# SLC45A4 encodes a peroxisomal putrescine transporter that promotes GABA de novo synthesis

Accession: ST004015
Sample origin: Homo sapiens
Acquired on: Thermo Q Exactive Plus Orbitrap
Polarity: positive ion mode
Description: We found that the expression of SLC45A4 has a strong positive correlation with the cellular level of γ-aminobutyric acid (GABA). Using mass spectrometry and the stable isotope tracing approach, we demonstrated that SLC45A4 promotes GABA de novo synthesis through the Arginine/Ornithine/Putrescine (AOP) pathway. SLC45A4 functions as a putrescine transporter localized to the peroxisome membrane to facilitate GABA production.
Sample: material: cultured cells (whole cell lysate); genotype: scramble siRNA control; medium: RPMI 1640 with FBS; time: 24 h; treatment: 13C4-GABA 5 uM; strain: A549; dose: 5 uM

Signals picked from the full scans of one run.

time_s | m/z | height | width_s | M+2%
470 | 172.112 | 3.3e4 | 23 | -
470 | 328.171 | 2.4e5 | 9 | -
470 | 519.213 | 1.2e5 | 8 | -
470 | 366.118 | 8.3e4 | 16 | -
470 | 191.060 | 5.8e4 | 12 | -
470 | 451.085 | 5.0e4 | 12 | -
470 | 499.240 | 4.5e4 | 10 | -
470 | 327.165 | 3.5e4 | 2 | -
470 | 521.222 | 3.3e4 | 9 | -
470 | 547.211 | 3.3e4 | 9 | -
470 | 519.713 | 3.3e4 | 6 | -
470 | 167.118 | 3.3e4 | 2 | -
471 | 168.154 | 2.0e5 | 13 | -
471 | 157.067 | 1.1e5 | 13 | -
471 | 73.048 | 9.4e4 | 10 | -
471 | 381.253 | 6.6e4 | 102 | -
471 | 106.077 | 5.8e4 | 11 | -
471 | 626.225 | 5.0e4 | 4 | -
471 | 193.049 | 4.3e4 | 14 | -
471 | 202.038 | 4.0e4 | 6 | -
471 | 454.159 | 3.2e4 | 7 | -
471 | 422.289 | 3.2e4 | 5 | -
471 | 80.050 | 8.0e4 | 14 | -
471 | 213.203 | 7.7e4 | 8 | -
471 | 530.704 | 5.7e4 | 7 | -
471 | 109.081 | 4.7e4 | 9 | -
471 | 174.080 | 4.5e4 | 11 | -
471 | 523.221 | 4.3e4 | 7 | -
471 | 251.046 | 3.5e4 | 74 | -
471 | 301.212 | 3.5e4 | 99 | -
471 | 352.305 | 3.4e4 | 59 | -
471 | 177.104 | 3.0e5 | 13 | -
471 | 152.098 | 1.6e5 | 14 | -
471 | 541.194 | 1.3e5 | 10 | -
471 | 329.165 | 1.1e5 | 13 | -
471 | 497.230 | 1.0e5 | 10 | -
471 | 157.054 | 8.0e4 | 12 | -
471 | 491.211 | 5.6e4 | 9 | -
471 | 535.176 | 4.9e4 | 12 | -
471 | 122.101 | 3.7e4 | 8 | -
471 | 527.696 | 3.5e4 | 4 | -
471 | 197.149 | 3.5e4 | 8 | -
471 | 352.149 | 3.3e4 | 4 | -
472 | 134.066 | 2.8e5 | 11 | -
472 | 194.056 | 2.1e5 | 13 | -
472 | 520.220 | 2.0e5 | 11 | -
472 | 174.047 | 9.7e4 | 11 | -
472 | 372.135 | 7.4e4 | 12 | -
472 | 717.277 | 7.2e4 | 6 | -
472 | 533.712 | 6.2e4 | 9 | -
472 | 344.157 | 5.2e4 | 98 | -
472 | 338.117 | 4.8e4 | 15 | -
472 | 265.149 | 4.7e4 | 7 | -
472 | 468.298 | 4.1e4 | 11 | -
472 | 342.238 | 3.9e4 | 28 | -
472 | 701.297 | 3.6e4 | 6 | -
472 | 345.143 | 2.9e5 | 15 | -
472 | 498.237 | 2.3e5 | 10 | -
472 | 174.071 | 1.2e5 | 13 | -
472 | 178.088 | 1.2e5 | 12 | -
472 | 401.206 | 1.0e5 | 105 | -
472 | 464.285 | 9.4e4 | 9 | -
472 | 193.136 | 8.6e4 | 8 | -
472 | 322.152 | 8.3e4 | 10 | -
472 | 482.259 | 7.2e4 | 11 | -
472 | 504.241 | 5.3e4 | 12 | -
472 | 526.236 | 5.1e4 | 8 | -
472 | 110.088 | 4.5e4 | 11 | -
472 | 110.060 | 4.3e4 | 115 | -
472 | 137.076 | 4.0e4 | 12 | -
472 | 132.084 | 3.4e4 | 7 | -
472 | 237.196 | 3.1e4 | 3 | -
472 | 526.220 | 4.2e4 | 10 | -
472 | 223.096 | 3.9e4 | 117 | -
472 | 324.274 | 3.5e4 | 124 | -
472 | 481.253 | 3.4e4 | 7 | -
472 | 85.042 | 3.2e4 | 22 | -
472 | 132.089 | 3.1e4 | 65 | -
472 | 327.851 | 3.1e4 | 3 | -
473 | 106.093 | 2.7e5 | 14 | -
473 | 196.619 | 4.3e4 | 14 | -
473 | 539.191 | 3.3e4 | 4 | -
473 | 232.079 | 3.1e4 | 12 | -
473 | 128.071 | 6.8e4 | 15 | -
473 | 295.112 | 6.6e4 | 10 | -
473 | 243.065 | 4.4e4 | 15 | -
473 | 379.251 | 1.6e5 | 334 | -
473 | 307.196 | 6.4e4 | 10 | -
473 | 299.125 | 4.4e4 | 10 | -
474 | 233.075 | 2.9e5 | 24 | -
474 | 130.159 | 1.9e5 | 370 | -
474 | 350.141 | 4.8e4 | 14 | -
474 | 156.108 | 4.7e4 | 13 | -
474 | 266.174 | 3.3e4 | 2 | -
474 | 306.263 | 3.5e4 | 43 | -
474 | 273.253 | 3.2e4 | 5 | -
474 | 368.263 | 3.1e4 | 2 | -
474 | 328.159 | 3.9e4 | 12 | -
474 | 155.154 | 3.7e4 | 64 | -
475 | 351.147 | 1.4e5 | 15 | -
475 | 371.315 | 7.5e4 | 99 | -
475 | 399.250 | 5.4e4 | 102 | -
475 | 145.133 | 3.4e4 | 59 | -
475 | 252.069 | 1.9e5 | 25 | -
475 | 362.225 | 1.2e5 | 107 | -
475 | 236.092 | 1.5e5 | 24 | -
475 | 187.107 | 3.3e4 | 4 | -
475 | 171.076 | 3.1e4 | 12 | -
476 | 159.076 | 4.3e4 | 15 | -
476 | 467.049 | 3.1e4 | 8 | -
476 | 232.069 | 5.3e4 | 23 | -
477 | 277.128 | 2.1e5 | 342 | -
477 | 366.068 | 4.7e4 | 10 | -
477 | 208.169 | 4.3e4 | 89 | -
477 | 288.289 | 9.4e4 | 351 | -
477 | 310.222 | 6.0e4 | 99 | -
477 | 241.154 | 5.5e4 | 11 | -
477 | 273.167 | 3.3e4 | 38 | -
478 | 92.037 | 9.2e4 | 117 | -
478 | 360.051 | 4.4e4 | 9 | -
478 | 133.101 | 3.1e4 | 106 | -
478 | 252.180 | 3.9e4 | 500 | -
478 | 338.069 | 3.5e4 | 9 | -
479 | 89.076 | 2.2e5 | 7 | -
479 | 286.248 | 4.0e4 | 107 | -
479 | 154.041 | 3.6e4 | 9 | -
479 | 152.107 | 9.4e4 | 508 | -
479 | 124.076 | 5.4e4 | 112 | -
479 | 217.098 | 4.2e4 | 24 | -
479 | 232.169 | 3.4e4 | 59 | -
481 | 190.992 | 1.3e5 | 12 | -
481 | 301.098 | 3.8e4 | 12 | -
481 | 368.264 | 3.2e4 | 31 | -
482 | 208.154 | 3.2e4 | 108 | -
482 | 384.207 | 3.1e4 | 35 | -
482 | 323.080 | 4.7e4 | 13 | -
483 | 106.050 | 1.1e5 | 20 | -
484 | 273.253 | 3.1e4 | 30 | -
484 | 134.066 | 8.9e4 | 4 | -
485 | 92.047 | 3.7e4 | 18 | -
486 | 324.102 | 3.4e4 | 14 | -
487 | 203.091 | 3.5e4 | 39 | -
488 | 191.164 | 3.7e4 | 58 | -
488 | 132.102 | 1.2e5 | 59 | -
489 | 155.042 | 1.4e5 | 17 | -
489 | 208.025 | 6.3e4 | 33 | -
489 | 230.007 | 5.5e4 | 22 | -
490 | 335.181 | 4.8e4 | 92 | -
491 | 154.021 | 5.9e4 | 21 | -
492 | 177.024 | 1.5e5 | 19 | -
492 | 107.967 | 6.6e4 | 29 | -
492 | 212.034 | 4.5e4 | 23 | -
494 | 144.927 | 3.5e4 | 44 | -
495 | 101.060 | 5.4e4 | 34 | -
495 | 184.003 | 4.5e4 | 46 | -
495 | 215.051 | 3.7e4 | 24 | -
495 | 237.033 | 3.2e4 | 20 | -
496 | 310.113 | 3.2e4 | 12 | -
496 | 160.133 | 1.9e5 | 9 | -
496 | 128.954 | 1.8e5 | 34 | -
496 | 253.010 | 7.7e4 | 23 | -
497 | 162.907 | 7.8e4 | 41 | -
498 | 147.080 | 3.1e4 | 40 | -
499 | 335.013 | 3.5e4 | 23 | -
501 | 261.109 | 8.4e4 | 45 | -
501 | 280.091 | 5.8e4 | 6 | -
501 | 173.078 | 3.4e4 | 59 | -
501 | 247.004 | 1.4e5 | 39 | -
502 | 231.028 | 4.6e4 | 27 | -
502 | 104.107 | 1.1e5 | 69 | -
503 | 373.175 | 3.8e4 | 103 | -
508 | 302.973 | 5.7e4 | 37 | -
508 | 224.979 | 4.1e4 | 40 | -
508 | 213.970 | 3.2e4 | 32 | -
509 | 168.123 | 2.8e5 | 691 | -
509 | 206.027 | 1.5e5 | 41 | -
509 | 265.955 | 4.3e4 | 36 | -
509 | 133.086 | 3.9e4 | 685 | -
509 | 280.979 | 3.1e4 | 32 | -
509 | 280.953 | 6.1e4 | 33 | -
509 | 197.992 | 3.3e4 | 32 | -
510 | 420.970 | 1.2e5 | 29 | -
510 | 198.989 | 9.8e4 | 34 | -
510 | 480.978 | 3.8e4 | 13 | -
510 | 338.967 | 2.4e5 | 29 | -
510 | 282.932 | 6.2e4 | 34 | -
510 | 223.008 | 5.4e4 | 37 | -
510 | 502.973 | 3.2e4 | 27 | -
511 | 344.984 | 8.4e4 | 32 | -
511 | 299.970 | 8.1e4 | 27 | -
511 | 279.919 | 7.8e4 | 34 | -
511 | 322.990 | 7.8e4 | 29 | -
511 | 379.993 | 7.5e4 | 28 | -
511 | 404.992 | 5.9e4 | 27 | -
511 | 496.956 | 5.4e4 | 14 | -
511 | 364.016 | 5.0e4 | 29 | -
511 | 186.995 | 3.4e4 | 36 | -
511 | 240.003 | 3.4e4 | 27 | -
511 | 320.896 | 3.8e4 | 25 | -
511 | 167.055 | 3.1e4 | 48 | -
